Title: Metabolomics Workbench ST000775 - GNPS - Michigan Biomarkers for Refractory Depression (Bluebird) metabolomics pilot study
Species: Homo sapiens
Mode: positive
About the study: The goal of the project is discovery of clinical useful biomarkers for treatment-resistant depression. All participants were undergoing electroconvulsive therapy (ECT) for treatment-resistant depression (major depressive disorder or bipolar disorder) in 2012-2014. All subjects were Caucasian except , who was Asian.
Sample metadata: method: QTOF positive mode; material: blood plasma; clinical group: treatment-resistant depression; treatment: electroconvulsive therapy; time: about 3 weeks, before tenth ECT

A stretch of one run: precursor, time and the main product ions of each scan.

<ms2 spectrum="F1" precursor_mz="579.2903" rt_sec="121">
<peak_mz>59.0633 104.1085 183.0401 184.0735 195.0459 213.0519 217.0234 229.0020 229.0190 239.0048 337.0291 355.2155 367.2699 401.2048 435.1583 435.2026 436.1808 436.2040 465.1777 477.2080 480.3422 492.2184 492.2435 510.3426 519.2281 519.2493 521.3512 523.2625</peak_mz>
<y>999 145 140 105 216 113 247 117 117 279 190 195 198 155 269 323 270 162 807 226 784 115 115 117 706 176 354 236</y>
</ms2>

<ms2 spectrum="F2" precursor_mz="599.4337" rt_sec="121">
<peak_mz>59.0623 104.1048 163.1124 179.1055 184.0759 217.0168 219.1742 255.2248 318.1916 319.1962 325.2008 337.2058 364.1935 405.0941 416.3488 435.1734 452.2173 470.2443 479.1754 510.3712 512.3615 526.2975 539.1926 539.2281 539.3421 545.5019 581.4476 599.4300</peak_mz>
<y>116 16 27 19 29 30 52 14 42 999 15 87 16 14 14 31 24 31 25 19 106 41 31 32 39 16 25 575</y>
</ms2>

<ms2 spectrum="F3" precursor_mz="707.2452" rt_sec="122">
<peak_mz>184.0735 217.0118 232.9856 324.9102 324.9336 342.9243 426.7381 427.0129 445.0184 445.0338 455.6779 457.1546 474.2575 512.3500 513.2170 513.3502 513.3738 532.3248 532.3550 533.3249 544.1907 548.2941 603.1943 622.2137 647.2802 647.2968 649.2440 707.2499</peak_mz>
<y>23 26 69 70 21 22 15 984 56 47 20 781 16 54 456 47 43 46 22 49 11 22 17 24 24 12 18 999</y>
</ms2>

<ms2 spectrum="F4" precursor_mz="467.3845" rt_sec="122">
<peak_mz>59.0632 109.1011 119.0843 133.1010 159.1146 179.1520 210.1623 279.2314 280.2335 292.2464 386.3598 390.3508 404.3315 404.3672 404.3873 414.3380 414.3636 432.3348 432.3560 450.3655 450.3834 467.3846</peak_mz>
<y>356 11 11 12 7 10 8 39 39 9 41 72 5 141 5 52 37 11 96 87 11 999</y>
</ms2>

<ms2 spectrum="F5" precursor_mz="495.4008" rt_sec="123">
<peak_mz>59.0621 195.0521 217.0338 301.0789 317.0583 337.2051 374.9986 421.2599 441.3699 441.3996 459.3859 477.3788 477.4004 495.3946</peak_mz>
<y>152 85 270 212 163 112 236 63 128 128 392 200 533 999</y>
</ms2>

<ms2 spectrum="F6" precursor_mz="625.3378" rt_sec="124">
<peak_mz>59.0623 104.1069 184.0732 195.0370 217.0190 237.0831 313.2363 431.1182 431.1559 431.3160 438.3478 459.1306 510.3577 511.3534 532.3407 543.2360 558.4594 565.2939 590.4471 590.4834 607.3328 623.1835 625.3434</peak_mz>
<y>24 19 55 72 376 163 17 146 20 999 20 20 511 11 22 11 39 11 60 23 20 18 720</y>
</ms2>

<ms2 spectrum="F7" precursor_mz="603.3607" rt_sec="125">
<peak_mz>59.0622 116.9675 134.9793 195.0360 409.3406 473.2623 473.2838 543.2250 545.3401 603.3593</peak_mz>
<y>18 110 16 999 26 18 11 30 25 413</y>
</ms2>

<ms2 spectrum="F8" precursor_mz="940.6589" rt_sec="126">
<peak_mz>104.1102 473.2639 532.3378 534.3456 940.6589</peak_mz>
<y>11 130 999 11 382</y>
</ms2>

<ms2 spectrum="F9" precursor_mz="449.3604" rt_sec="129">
<peak_mz>59.0630 116.9683 134.9779 145.1009 151.0836 159.1223 195.0362 255.0017 305.2126 305.2414 332.2009 337.0321 345.0116 385.3437 389.1903 389.2174 389.3310 389.3501 391.2286 393.0848 403.3603 413.3436 414.3005 414.3404 431.0332 431.3158 431.3529 449.3575</peak_mz>
<y>100 173 38 26 36 73 645 69 32 38 26 67 40 36 172 64 29 57 57 86 277 284 30 74 30 68 309 999</y>
</ms2>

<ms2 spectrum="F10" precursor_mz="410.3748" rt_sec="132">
<peak_mz>57.0723 59.0632 69.0707 71.0867 113.1338 115.0775 121.0296 149.0238 167.0331 195.1368 232.9925 261.1487 279.1549 308.9756 350.0800 352.3231 357.2801 364.3324 369.2165 375.2299 393.2304 393.2805 393.2968 393.3155 393.3417 410.3770</peak_mz>
<y>19 470 18 37 24 37 11 759 82 11 12 43 42 10 22 34 15 15 53 12 283 16 18 16 26 999</y>
</ms2>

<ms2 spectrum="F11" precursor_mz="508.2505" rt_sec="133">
<peak_mz>86.0978 104.1079 125.0000 147.0203 148.0244 149.0280 175.0145 184.0738 224.0565 321.0267 322.0325 323.0357 337.1811 337.1956 377.0929 378.0960 379.0979 433.1518 434.1584 435.1612 490.2224 491.2233 508.2497</peak_mz>
<y>18 184 30 64 38 15 18 116 13 92 162 201 18 13 85 361 630 14 160 605 44 999 199</y>
</ms2>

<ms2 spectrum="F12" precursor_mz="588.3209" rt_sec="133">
<peak_mz>55.0579 83.0867 100.1134 244.9978 321.0281 377.0916 433.1523 489.2116 532.2545 571.2890 588.3212</peak_mz>
<y>5 14 170 15 12 52 406 10 9 5 999</y>
</ms2>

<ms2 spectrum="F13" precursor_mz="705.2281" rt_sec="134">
<peak_mz>184.0712 217.0177 217.1069 455.1377 511.1990 511.3447 512.3521 620.2863 645.3466 705.2246</peak_mz>
<y>42 453 48 281 999 13 18 15 15 989</y>
</ms2>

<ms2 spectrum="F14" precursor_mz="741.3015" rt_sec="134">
<peak_mz>59.0629 195.0353 253.0894 427.0187 546.3613 547.2695 681.3343 683.2504 741.3057</peak_mz>
<y>97 276 656 17 21 999 10 51 84</y>
</ms2>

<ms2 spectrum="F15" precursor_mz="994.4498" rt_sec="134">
<peak_mz>321.0276 377.0923 433.1547 489.2161 506.2437 865.2968 921.3716 977.4225 994.4524</peak_mz>
<y>28 215 348 999 308 103 62 89 380</y>
</ms2>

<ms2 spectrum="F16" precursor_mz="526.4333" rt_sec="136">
<peak_mz>86.0971 89.0609 124.9983 127.0052 133.0859 166.0592 177.1140 184.0728 185.0758 186.0769 223.0444 327.2039 445.4058 453.1129 508.3673 509.1804 509.3925 509.4129 524.6755 526.4319</peak_mz>
<y>36 25 56 22 63 16 15 999 460 292 23 182 15 18 126 86 48 58 40 337</y>
</ms2>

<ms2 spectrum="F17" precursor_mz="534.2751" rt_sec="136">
<peak_mz>59.0632 147.1244 244.9990 321.0330 377.0932 433.1524 474.2326 474.2664 475.2613 476.3325 478.2180 489.2114 493.1924 517.2008 517.3832 534.2739</peak_mz>
<y>13 10 85 57 170 999 13 18 24 35 34 34 10 28 33 540</y>
</ms2>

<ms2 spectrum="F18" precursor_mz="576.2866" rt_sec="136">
<peak_mz>88.0769 143.0779 184.0758 244.9948 295.1944 321.0346 377.0896 377.1137 411.1755 412.1766 413.3232 433.1534 454.2027 456.1474 456.1719 489.2070 489.2418 516.2079 523.0733 531.2771 544.4126 558.4710 559.2867 559.3776 574.4444 576.2854</peak_mz>
<y>125 5 8 11 6 16 54 8 23 34 16 378 8 31 7 17 7 20 5 10 22 13 8 11 31 999</y>
</ms2>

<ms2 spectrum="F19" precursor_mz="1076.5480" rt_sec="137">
<peak_mz>100.1148 126.0882 377.0986 433.1546 433.1849 487.2833 546.3530 588.3168 818.5399 819.2224 819.5594 820.1315 820.3457 820.5414 820.5799 917.4943 940.3605 972.6064 1016.3420 1016.7361 1018.1046 1046.0447 1076.5452</peak_mz>
<y>38 14 31 90 32 20 103 999 77 35 225 18 18 49 159 37 38 19 118 20 20 30 202</y>
</ms2>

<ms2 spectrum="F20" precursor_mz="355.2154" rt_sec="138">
<peak_mz>294.2586 295.1942 296.1982 313.2053</peak_mz>
<y>11 999 25 135</y>
</ms2>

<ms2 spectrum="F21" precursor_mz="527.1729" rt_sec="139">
<peak_mz>59.0636 86.1011 89.0623 124.9985 127.0068 133.0838 134.0885 177.1235 184.0759 185.0761 186.0779 187.0815 198.0872 319.1824 327.1928 327.2132 328.1974 328.2145 333.2678 407.2093 457.1550 457.1765 467.3067 471.1389 509.3606 509.4140 510.4163 527.1657</peak_mz>
<y>117 29 58 77 58 40 99 27 790 596 523 211 29 55 56 111 37 118 56 83 454 73 200 178 70 46 209 999</y>
</ms2>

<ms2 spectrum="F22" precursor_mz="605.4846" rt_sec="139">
<peak_mz>59.0625 195.0365 217.0172 349.0834 411.0410 411.1933 411.2683 411.2907 436.1692 485.2931 487.3122 488.2885 489.2175 504.1653 504.2053 525.3635 545.2451 545.2863 545.3226 545.3934 547.3373 547.3690 547.4324 569.4514 570.4572 587.4180 587.4546 605.4796</peak_mz>
<y>103 74 396 45 285 21 28 23 29 167 63 66 23 31 50 24 24 32 32 24 91 115 40 33 25 50 58 999</y>
</ms2>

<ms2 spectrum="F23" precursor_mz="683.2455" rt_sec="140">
<peak_mz>116.9660 146.8741 195.0361 232.9837 324.9094 342.9152 366.9569 425.6569 427.0121 445.0261 546.3579 563.4255 623.3342 623.4231 683.2532</peak_mz>
<y>14 19 135 50 115 13 12 31 923 128 11 12 23 24 999</y>
</ms2>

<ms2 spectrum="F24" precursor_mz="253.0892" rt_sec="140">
<peak_mz>59.0627 88.9368 114.9530 116.9685 134.9787 152.9871 195.0363 253.0893</peak_mz>
<y>410 36 22 743 50 22 999 134</y>
</ms2>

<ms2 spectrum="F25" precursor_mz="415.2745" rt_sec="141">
<peak_mz>295.1945 296.2062 313.2065 355.2177 373.2176 373.2334 397.3114 415.2733</peak_mz>
<y>999 20 162 255 14 12 17 25</y>
</ms2>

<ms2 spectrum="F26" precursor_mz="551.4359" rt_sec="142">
<peak_mz>59.0636 184.0772 185.0780 217.0157 232.9934 233.9779 295.1935 296.1130 313.2097 331.2139 356.3864 357.2035 431.1293 447.1764 469.2986 471.3784 489.2134 491.1976 491.2319 491.3205 534.2814 551.4367</peak_mz>
<y>60 67 28 26 23 19 807 13 127 23 10 31 11 22 11 17 28 11 91 51 18 999</y>
</ms2>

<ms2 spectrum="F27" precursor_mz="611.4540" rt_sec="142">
<peak_mz>184.0701 232.9843 278.2148 279.2289 280.2377 295.1956 296.1929 298.2650 313.2050 314.2209 316.2494 355.2074 355.2292 404.3615 489.2201 490.2316 491.2342 524.3701 551.2585 551.2718 551.4340 558.4499 558.4725 569.4470 576.4727 594.4586 594.4910 611.4593</peak_mz>
<y>42 28 35 69 31 999 30 28 198 37 33 32 113 51 77 36 82 181 27 49 991 27 30 33 239 47 122 289</y>
</ms2>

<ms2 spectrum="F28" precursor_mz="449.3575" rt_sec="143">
<peak_mz>59.0623 81.0707 97.1069 134.9831 195.0320 195.0513 197.0378 255.0161 329.2367 391.3699 407.2028 413.3331 414.2805 431.3341 431.3581 449.3629</peak_mz>
<y>26 8 33 39 112 47 24 41 61 84 17 34 69 79 123 999</y>
</ms2>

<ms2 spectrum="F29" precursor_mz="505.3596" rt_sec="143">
<peak_mz>59.0615 195.0332 217.0127 227.0262 229.0006 311.2564 379.0990 419.3329 435.1869 505.3589</peak_mz>
<y>167 17 55 19 75 132 49 26 117 999</y>
</ms2>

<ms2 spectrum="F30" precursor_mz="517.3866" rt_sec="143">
<peak_mz>144.0708 159.0858 195.0449 215.1384 217.0149 219.1306 223.0489 232.9849 237.1464 239.0026 239.1587 239.1703 271.2270 293.2121 295.1955 301.2155 303.2336 321.2380 321.2777 323.1105 323.2158 353.2344 353.2635 405.1261 457.2002 457.2425 461.1862 517.3884</peak_mz>
<y>16 17 14 19 29 22 35 15 165 64 23 23 16 23 83 86 12 27 24 18 24 25 56 70 35 50 227 999</y>
</ms2>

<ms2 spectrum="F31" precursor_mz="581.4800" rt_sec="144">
<peak_mz>59.0635 147.1190 161.1288 162.1332 176.0732 184.0741 184.1021 185.0762 193.0544 195.0294 234.9959 369.3524 370.3398 370.3586 371.0524 387.1667 387.1792 443.3646 477.2027 505.3339 521.1764 521.2045 523.3532 523.3929 524.3646 546.4545 563.3093 581.4756</peak_mz>
<y>245 37 105 59 41 105 63 105 86 165 95 59 248 758 159 91 61 65 96 58 59 71 224 212 141 144 73 999</y>
</ms2>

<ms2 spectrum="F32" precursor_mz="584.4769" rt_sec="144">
<peak_mz>104.1066 184.0726 185.0764 186.0761 195.0355 196.0450 371.2219 372.0547 390.0722 508.3620 525.3748 526.3743 549.4355 549.4812 554.3339 567.4427 567.4700</peak_mz>
<y>27 73 28 15 31 11 28 20 11 54 168 999 12 12 62 13 19</y>
</ms2>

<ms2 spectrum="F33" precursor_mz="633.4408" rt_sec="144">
<peak_mz>59.0625 184.0701 195.0349 282.2544 299.2469 335.1994 353.2053 439.3205 453.1798 489.2811 498.1438 511.1460 511.3165 533.3436 534.3760 544.1608 548.3896 555.1384 560.1431 571.1689 571.1863 571.2084 573.4057 573.4315 591.4334 615.1799 616.1773 616.5212</peak_mz>
<y>307 222 337 247 164 130 240 149 212 251 771 161 161 164 164 132 166 402 387 306 566 170 510 454 225 223 999 688</y>
</ms2>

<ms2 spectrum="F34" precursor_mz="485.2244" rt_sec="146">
<peak_mz>146.9825 193.0470 195.0306 217.0381 223.0468 271.2041 291.1029 302.2394 324.3234 324.3716 335.1629 373.0903 389.0758 427.1959 427.3789 427.3995 429.1603</peak_mz>
<y>48 55 111 88 219 99 102 69 994 72 61 39 157 41 124 206 999</y>
</ms2>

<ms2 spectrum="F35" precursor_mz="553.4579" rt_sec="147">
<peak_mz>59.0630 86.1000 185.0756 195.0316 195.0420 282.0589 493.3086 536.4338 553.4591</peak_mz>
<y>313 32 131 54 137 77 51 80 999</y>
</ms2>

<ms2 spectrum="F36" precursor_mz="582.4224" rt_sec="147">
<peak_mz>104.1078 184.0737 506.3603 522.6979 524.3708 582.4236</peak_mz>
<y>29 126 81 12 999 109</y>
</ms2>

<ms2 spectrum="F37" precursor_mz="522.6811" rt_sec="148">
<peak_mz>86.0980 104.1092 125.0032 166.0616 184.0722 239.9976 328.3227 339.2960 385.0440 500.8032 504.3347 505.3774</peak_mz>
<y>97 237 94 38 999 46 108 55 78 89 552 223</y>
</ms2>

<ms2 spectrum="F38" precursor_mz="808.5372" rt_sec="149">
<peak_mz>104.1066 184.0720 487.2797 488.2567 488.2825 524.3788 539.3990 544.6546 546.3531 547.3539 548.3577 562.3113 614.1747 614.4419 616.1656 625.5284 746.4024 748.4358 750.4738 772.4832 790.4955 791.5793 808.5341</peak_mz>
<y>24 22 332 12 95 14 16 10 999 478 10 13 194 18 11 17 12 15 36 12 21 16 327</y>
</ms2>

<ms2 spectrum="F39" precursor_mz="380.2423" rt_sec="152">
<peak_mz>81.0195 149.0244 170.9937 178.1219 185.0117 193.1433 195.1225 199.0279 222.1468 238.1413 251.0470 264.2660 320.1859 321.2104 322.2152 334.2753 339.1853 339.2214 363.3092 380.2476</peak_mz>
<y>13 20 19 14 20 54 24 11 69 13 17 14 14 999 48 20 82 102 56 343</y>
</ms2>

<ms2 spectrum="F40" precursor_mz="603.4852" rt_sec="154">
<peak_mz>321.2109 339.2207 543.2318</peak_mz>
<y>999 123 14</y>
</ms2>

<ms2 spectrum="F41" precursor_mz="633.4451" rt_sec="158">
<peak_mz>59.0625 195.0355 219.1728 241.0795 281.2467 299.1389 327.2245 353.1975 355.2253 439.1608 439.3077 467.1611 498.1562 513.3084 515.2361 523.2276 534.3451 555.1394 560.1379 571.1717 573.2322 573.2648 573.2974 592.4873 615.4581 616.1737 616.2172 633.4496</peak_mz>
<y>86 24 12 11 11 8 9 22 8 10 14 12 12 11 77 10 23 10 10 33 8 10 46 12 21 109 24 999</y>
</ms2>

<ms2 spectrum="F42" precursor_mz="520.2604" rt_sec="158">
<peak_mz>104.1065 117.0108 147.0205 175.0151 184.0724 241.0633 279.2378 321.0293 347.0782 377.0931 433.1527 447.1853 485.3721 502.3123 503.2278 503.3345 503.4010 503.4184 503.4358 520.2610</peak_mz>
<y>28 20 97 29 53 41 10 331 17 999 338 46 14 79 822 21 21 14 21 137</y>
</ms2>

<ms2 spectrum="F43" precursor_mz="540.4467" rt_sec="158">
<peak_mz>89.0600 116.9716 133.0850 195.0365 221.1369 239.1509 283.1723 322.2111 327.2013 327.2332 328.2641 329.3057 372.9772 387.3304 469.3959 469.4117 479.1826 479.2166 480.1995 480.2199 487.4259 498.2089 505.3915 505.4244 522.4310 523.3960 523.4304 540.4471</peak_mz>
<y>64 17 107 51 29 39 14 30 271 15 20 20 22 28 21 37 37 25 95 58 106 38 19 191 39 42 326 999</y>
</ms2>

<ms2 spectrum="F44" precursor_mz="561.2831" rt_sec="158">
<peak_mz>59.0622 279.0362 319.2204 321.2459 479.1935 501.2516 503.2522 561.2896</peak_mz>
<y>111 31 33 33 13 124 14 999</y>
</ms2>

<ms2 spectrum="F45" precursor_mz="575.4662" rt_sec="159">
<peak_mz>148.8897 195.0346 232.9838 250.9954 293.0017 305.2464 321.2257 389.3384 403.3669 425.3499 431.3447 461.3629 475.3854 515.2397 515.3439 516.2413 521.4218 557.4532 558.3842 575.4709</peak_mz>
<y>12 17 175 23 31 37 32 22 27 28 14 75 15 999 20 25 15 143 16 191</y>
</ms2>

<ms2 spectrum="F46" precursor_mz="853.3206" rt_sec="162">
<peak_mz>217.0185 659.2876 735.2964 793.2202 853.3130</peak_mz>
<y>325 686 17 14 999</y>
</ms2>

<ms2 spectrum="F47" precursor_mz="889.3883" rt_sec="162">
<peak_mz>59.0629 116.9676 195.0365 252.2859 253.0895 695.3591 831.3443 831.3615 889.3923</peak_mz>
<y>78 13 293 12 999 274 13 15 258</y>
</ms2>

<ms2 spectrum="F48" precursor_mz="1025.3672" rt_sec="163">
<peak_mz>116.9662 195.0352 329.0034 369.8785 371.0557 388.3159 389.0658 389.1284 659.2756 831.3348 965.2160 965.5300 981.2820 981.5473 995.4180 1025.3762</peak_mz>
<y>27 711 33 35 839 14 999 14 51 111 11 53 11 23 11 225</y>
</ms2>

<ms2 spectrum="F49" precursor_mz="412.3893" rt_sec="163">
<peak_mz>59.0629 100.1125 149.0227 150.0227 151.0331 217.0210 218.0172 218.0296 232.9835 293.0014 352.0349 352.0501 352.2618 395.2236 395.3779</peak_mz>
<y>999 202 54 72 18 363 224 126 259 308 55 298 83 59 59</y>
</ms2>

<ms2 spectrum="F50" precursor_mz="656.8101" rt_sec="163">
<peak_mz>337.0235 338.0298 339.0298 393.0931 394.0875 395.0916 470.1212 471.1207 525.1791 526.1835 527.1844 581.2418 582.2418 583.2468 584.2479 637.3018 638.3066 639.3085 640.3137 648.2919 654.3302 656.8088</peak_mz>
<y>29 12 16 13 18 18 17 21 46 44 88 181 110 417 59 519 76 999 171 14 71 107</y>
</ms2>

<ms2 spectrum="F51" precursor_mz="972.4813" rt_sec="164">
<peak_mz>525.1768 581.2425 637.3051 638.3100 654.3303 972.4807</peak_mz>
<y>26 167 999 34 224 125</y>
</ms2>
